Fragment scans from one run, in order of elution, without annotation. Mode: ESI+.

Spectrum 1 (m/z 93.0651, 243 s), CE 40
```
56.965 / 41
62.024 / 135
71.029 / 999
74.087 / 37
75.091 / 72
76.094 / 203
80.034 / 170
91.053 / 32
91.114 / 42
93.065 / 90
```

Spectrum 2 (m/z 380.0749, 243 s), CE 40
```
92.050 / 34
120.045 / 999
121.048 / 358
122.051 / 33
```

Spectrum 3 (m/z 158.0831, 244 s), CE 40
```
72.937 / 66
98.062 / 49
113.060 / 47
113.964 / 53
115.069 / 90
125.053 / 39
126.057 / 323
127.060 / 999
158.083 / 159
```

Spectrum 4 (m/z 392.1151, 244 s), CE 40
```
72.081 / 87
98.070 / 30
125.061 / 39
126.065 / 314
127.068 / 999
149.024 / 92
```

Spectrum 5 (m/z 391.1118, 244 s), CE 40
```
72.081 / 82
125.061 / 61
126.065 / 418
127.068 / 999
149.023 / 110
```

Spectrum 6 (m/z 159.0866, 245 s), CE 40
```
56.943 / 36
72.937 / 167
98.062 / 58
100.076 / 31
113.060 / 33
113.964 / 119
115.069 / 92
126.057 / 321
127.060 / 999
142.060 / 34
143.063 / 32
159.086 / 530
```

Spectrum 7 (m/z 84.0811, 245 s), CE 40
```
52.840 / 49
53.003 / 88
84.081 / 999
```

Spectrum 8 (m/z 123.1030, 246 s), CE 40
```
56.965 / 210
59.049 / 38
61.008 / 73
70.013 / 403
74.079 / 38
76.094 / 95
79.018 / 999
88.023 / 451
96.044 / 31
123.100 / 419
```

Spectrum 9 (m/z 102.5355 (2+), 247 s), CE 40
```
55.055 / 111
56.050 / 42
56.965 / 999
58.029 / 45
58.065 / 144
58.505 / 425
59.032 / 35
59.049 / 160
59.061 / 36
60.045 / 202
60.081 / 68
61.007 / 44
61.011 / 51
67.510 / 593
70.013 / 339
70.037 / 36
76.515 / 178
79.018 / 829
83.049 / 78
88.023 / 321
104.058 / 221
104.107 / 638
```

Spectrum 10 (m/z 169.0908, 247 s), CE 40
```
104.057 / 68
108.052 / 32
120.081 / 133
121.084 / 999
122.087 / 483
123.090 / 138
124.094 / 66
132.052 / 39
```

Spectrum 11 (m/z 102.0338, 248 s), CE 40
```
56.965 / 36
58.029 / 37
100.076 / 999
```

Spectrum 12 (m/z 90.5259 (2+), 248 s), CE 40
```
56.965 / 999
58.505 / 431
65.039 / 44
67.510 / 643
70.013 / 48
72.044 / 37
72.081 / 454
73.084 / 114
74.087 / 95
75.091 / 68
76.515 / 211
79.018 / 231
87.004 / 110
88.023 / 39
92.057 / 111
113.964 / 128
```

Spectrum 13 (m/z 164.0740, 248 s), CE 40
```
103.054 / 42
120.081 / 999
131.049 / 38
```

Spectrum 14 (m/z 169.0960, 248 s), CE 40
```
104.057 / 54
120.081 / 131
121.084 / 999
122.087 / 450
123.091 / 117
124.094 / 52
```

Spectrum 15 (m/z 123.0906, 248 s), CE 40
```
94.073 / 67
104.057 / 211
105.061 / 97
121.084 / 999
123.091 / 136
```

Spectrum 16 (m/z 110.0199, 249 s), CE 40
```
56.049 / 38
56.965 / 46
57.052 / 228
70.013 / 38
77.999 / 161
79.018 / 70
80.057 / 114
81.061 / 45
86.006 / 50
87.004 / 999
88.004 / 105
96.009 / 129
97.009 / 45
101.069 / 44
108.120 / 47
```

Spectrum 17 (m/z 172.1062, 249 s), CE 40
```
110.078 / 36
125.097 / 79
126.101 / 494
127.104 / 999
128.107 / 105
```

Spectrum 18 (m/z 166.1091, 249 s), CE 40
```
103.054 / 41
120.081 / 999
121.084 / 443
122.087 / 65
```

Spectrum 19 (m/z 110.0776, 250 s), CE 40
```
56.965 / 32
57.052 / 69
70.013 / 34
77.999 / 173
79.018 / 89
86.006 / 60
87.004 / 999
88.004 / 127
88.023 / 35
96.009 / 100
97.009 / 49
110.078 / 220
```

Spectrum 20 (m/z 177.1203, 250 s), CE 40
```
111.081 / 55
128.107 / 999
```

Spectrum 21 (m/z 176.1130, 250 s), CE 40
```
111.081 / 45
127.104 / 204
128.107 / 999
```

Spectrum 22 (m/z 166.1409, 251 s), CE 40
```
103.054 / 35
120.081 / 999
121.084 / 435
122.088 / 49
```

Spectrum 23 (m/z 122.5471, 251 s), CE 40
```
56.965 / 200
61.008 / 65
70.013 / 460
74.079 / 122
76.094 / 102
79.018 / 999
88.023 / 400
94.073 / 106
100.041 / 61
104.058 / 418
105.061 / 90
```

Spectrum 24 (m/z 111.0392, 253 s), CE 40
```
56.965 / 37
70.013 / 31
77.999 / 160
79.018 / 70
87.004 / 999
88.004 / 112
88.023 / 30
89.002 / 47
96.009 / 91
97.009 / 46
109.124 / 32
```

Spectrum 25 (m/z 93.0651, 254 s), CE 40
```
56.965 / 31
62.024 / 83
71.029 / 999
75.091 / 53
76.094 / 169
80.034 / 218
93.065 / 78
```

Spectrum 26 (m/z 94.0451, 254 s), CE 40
```
62.024 / 76
67.054 / 42
71.029 / 999
72.028 / 164
75.091 / 37
76.094 / 150
80.034 / 163
81.033 / 35
92.053 / 72
```

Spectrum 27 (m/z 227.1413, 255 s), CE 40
```
62.059 / 50
75.054 / 141
89.078 / 64
90.055 / 55
90.081 / 119
91.058 / 80
92.062 / 302
93.065 / 999
101.034 / 61
101.069 / 50
102.037 / 163
107.089 / 50
108.092 / 100
120.048 / 116
130.096 / 103
131.099 / 124
148.106 / 49
149.110 / 67
192.123 / 76
193.127 / 80
210.134 / 87
211.137 / 88
```

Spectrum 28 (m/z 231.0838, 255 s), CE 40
```
61.083 / 55
62.059 / 55
72.071 / 38
73.039 / 34
74.087 / 61
75.054 / 165
76.038 / 32
90.082 / 151
93.065 / 999
101.069 / 67
102.037 / 193
104.053 / 35
108.092 / 109
119.080 / 33
120.048 / 127
131.099 / 206
149.110 / 98
193.127 / 127
211.137 / 150
231.084 / 81
```

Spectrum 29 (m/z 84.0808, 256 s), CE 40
```
53.787 / 52
84.081 / 999
```

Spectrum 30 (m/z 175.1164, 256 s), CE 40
```
111.081 / 35
126.101 / 32
127.104 / 364
128.108 / 999
```

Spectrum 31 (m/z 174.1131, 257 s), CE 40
```
100.076 / 42
111.081 / 35
126.101 / 71
127.104 / 415
128.108 / 999
```

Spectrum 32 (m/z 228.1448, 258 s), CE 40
```
61.084 / 47
62.060 / 55
74.087 / 54
75.054 / 141
76.038 / 44
89.078 / 46
90.082 / 108
91.058 / 38
92.062 / 204
93.065 / 999
101.034 / 43
101.069 / 53
102.037 / 159
108.092 / 92
120.048 / 115
130.096 / 65
131.099 / 143
149.110 / 65
192.124 / 64
193.127 / 98
210.134 / 57
211.138 / 113
```

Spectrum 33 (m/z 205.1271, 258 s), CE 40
```
97.074 / 32
98.078 / 72
126.073 / 71
127.076 / 198
142.096 / 43
143.080 / 168
143.099 / 390
144.084 / 494
144.102 / 999
155.071 / 30
156.074 / 89
188.100 / 64
```

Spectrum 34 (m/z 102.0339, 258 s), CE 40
```
56.965 / 33
100.076 / 999
```

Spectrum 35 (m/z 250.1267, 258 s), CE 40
```
70.065 / 39
72.081 / 38
84.081 / 45
86.096 / 37
98.984 / 62
115.047 / 49
116.070 / 30
119.049 / 79
127.104 / 170
128.108 / 999
144.961 / 44
159.072 / 33
224.927 / 37
250.126 / 87
```

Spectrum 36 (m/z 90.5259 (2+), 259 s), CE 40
```
56.965 / 999
58.505 / 449
67.510 / 591
70.013 / 84
72.081 / 203
74.087 / 42
76.515 / 240
79.018 / 200
87.004 / 135
88.023 / 108
113.964 / 139
```

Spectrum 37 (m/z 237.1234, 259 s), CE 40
```
72.081 / 31
120.081 / 999
121.084 / 369
122.088 / 36
136.076 / 49
```

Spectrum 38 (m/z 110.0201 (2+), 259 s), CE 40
```
56.965 / 31
77.999 / 178
79.018 / 54
86.006 / 55
86.506 / 36
87.004 / 999
87.506 / 56
88.004 / 90
88.503 / 40
96.009 / 96
97.010 / 42
113.964 / 331
131.974 / 99
```

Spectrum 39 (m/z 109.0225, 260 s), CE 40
```
77.999 / 173
86.006 / 52
87.004 / 999
96.009 / 95
```

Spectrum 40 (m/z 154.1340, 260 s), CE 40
```
70.942 / 34
71.940 / 30
72.937 / 651
76.094 / 225
88.004 / 31
88.058 / 87
89.002 / 41
89.097 / 64
90.948 / 190
110.071 / 53
111.968 / 42
113.964 / 999
119.136 / 50
131.974 / 174
154.134 / 344
```

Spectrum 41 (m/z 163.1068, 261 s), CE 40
```
59.049 / 34
70.065 / 47
71.068 / 55
71.071 / 230
72.072 / 71
72.075 / 65
73.075 / 333
74.079 / 999
84.960 / 47
115.086 / 112
115.094 / 40
116.089 / 358
116.097 / 49
117.077 / 58
117.092 / 167
117.101 / 113
118.096 / 157
118.104 / 38
120.084 / 92
121.087 / 242
122.019 / 47
```

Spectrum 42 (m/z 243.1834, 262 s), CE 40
```
63.091 / 64
88.038 / 159
89.042 / 999
102.091 / 169
123.117 / 48
181.108 / 46
```

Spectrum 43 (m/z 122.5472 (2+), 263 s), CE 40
```
56.965 / 206
58.505 / 110
61.008 / 48
67.510 / 141
70.013 / 380
74.079 / 71
76.094 / 53
76.515 / 37
79.018 / 999
79.520 / 39
88.023 / 421
100.041 / 38
```

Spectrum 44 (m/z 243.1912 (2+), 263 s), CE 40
```
62.060 / 58
63.091 / 81
81.070 / 43
88.039 / 169
89.042 / 999
98.984 / 76
102.091 / 432
123.117 / 143
141.959 / 52
181.108 / 80
243.192 / 68
302.196 / 62
```

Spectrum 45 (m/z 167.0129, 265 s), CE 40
```
84.960 / 999
102.970 / 43
103.054 / 37
120.081 / 921
121.084 / 440
122.087 / 94
```

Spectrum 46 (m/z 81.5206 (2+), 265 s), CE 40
```
50.516 / 31
53.003 / 542
55.055 / 290
56.965 / 453
58.505 / 178
59.521 / 210
62.024 / 45
67.510 / 226
71.029 / 543
71.530 / 54
73.278 / 32
73.649 / 31
76.515 / 174
79.054 / 134
83.049 / 135
83.060 / 459
84.081 / 999
91.630 / 44
160.881 / 35
```

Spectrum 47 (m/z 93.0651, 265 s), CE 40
```
62.024 / 67
71.029 / 999
75.091 / 35
76.094 / 127
80.034 / 192
93.065 / 48
```

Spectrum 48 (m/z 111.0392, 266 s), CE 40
```
77.999 / 164
79.018 / 48
87.004 / 999
88.004 / 89
89.002 / 39
96.009 / 105
97.010 / 35
```

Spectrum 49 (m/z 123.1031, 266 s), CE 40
```
56.965 / 209
61.008 / 44
70.013 / 359
74.079 / 34
76.094 / 59
79.018 / 999
88.023 / 406
100.041 / 56
123.102 / 99
```

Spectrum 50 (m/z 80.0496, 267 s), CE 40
```
53.003 / 567
53.039 / 47
56.965 / 875
63.998 / 54
71.013 / 35
80.049 / 999
```

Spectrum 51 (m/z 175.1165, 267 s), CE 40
```
56.050 / 40
70.065 / 44
102.055 / 81
111.081 / 39
126.101 / 33
127.104 / 362
128.108 / 999
```

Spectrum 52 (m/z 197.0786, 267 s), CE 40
```
72.937 / 46
83.930 / 48
102.948 / 33
110.071 / 98
113.964 / 180
116.968 / 999
117.935 / 40
117.971 / 101
118.943 / 52
119.951 / 38
125.003 / 37
131.951 / 53
131.974 / 51
136.076 / 45
140.951 / 40
149.961 / 38
156.077 / 35
174.985 / 32
```

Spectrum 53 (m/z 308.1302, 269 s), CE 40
```
63.018 / 49
140.075 / 270
141.078 / 999
```

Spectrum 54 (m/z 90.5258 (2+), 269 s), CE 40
```
56.965 / 999
58.505 / 492
67.510 / 597
70.013 / 134
72.044 / 31
72.081 / 232
73.084 / 61
74.087 / 64
76.515 / 175
79.018 / 215
87.004 / 144
88.023 / 66
113.964 / 158
```

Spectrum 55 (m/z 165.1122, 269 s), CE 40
```
59.049 / 43
84.960 / 820
102.970 / 36
103.054 / 34
120.081 / 999
121.084 / 241
```

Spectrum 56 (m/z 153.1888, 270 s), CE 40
```
70.942 / 36
72.937 / 634
73.065 / 97
75.091 / 65
76.094 / 344
88.004 / 95
88.058 / 100
89.002 / 54
89.098 / 75
90.948 / 159
91.113 / 269
97.010 / 41
106.068 / 33
111.968 / 65
112.967 / 30
113.964 / 999
119.136 / 63
131.974 / 192
136.162 / 39
```

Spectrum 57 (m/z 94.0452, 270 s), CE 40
```
62.024 / 131
67.054 / 67
71.029 / 999
72.028 / 175
75.091 / 34
76.094 / 132
80.034 / 157
81.033 / 33
92.053 / 69
```

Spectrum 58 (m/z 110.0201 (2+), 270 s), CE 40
```
77.999 / 185
79.018 / 32
86.006 / 49
86.506 / 39
87.004 / 999
87.506 / 46
88.004 / 86
88.503 / 43
96.009 / 99
97.010 / 40
113.964 / 309
131.974 / 109
```

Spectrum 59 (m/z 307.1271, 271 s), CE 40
```
63.018 / 51
139.072 / 48
140.075 / 356
141.079 / 999
```

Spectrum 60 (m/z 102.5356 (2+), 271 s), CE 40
```
56.965 / 999
58.065 / 121
58.505 / 512
59.061 / 52
60.045 / 130
60.081 / 75
60.958 / 30
61.008 / 47
61.040 / 37
67.510 / 669
70.013 / 320
76.515 / 195
79.018 / 839
79.520 / 39
88.023 / 337
88.533 / 35
104.107 / 684
```

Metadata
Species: Caenorhabditis elegans
Method: positive mode
Extract: Unfractionated
Treatment: heat shock
Data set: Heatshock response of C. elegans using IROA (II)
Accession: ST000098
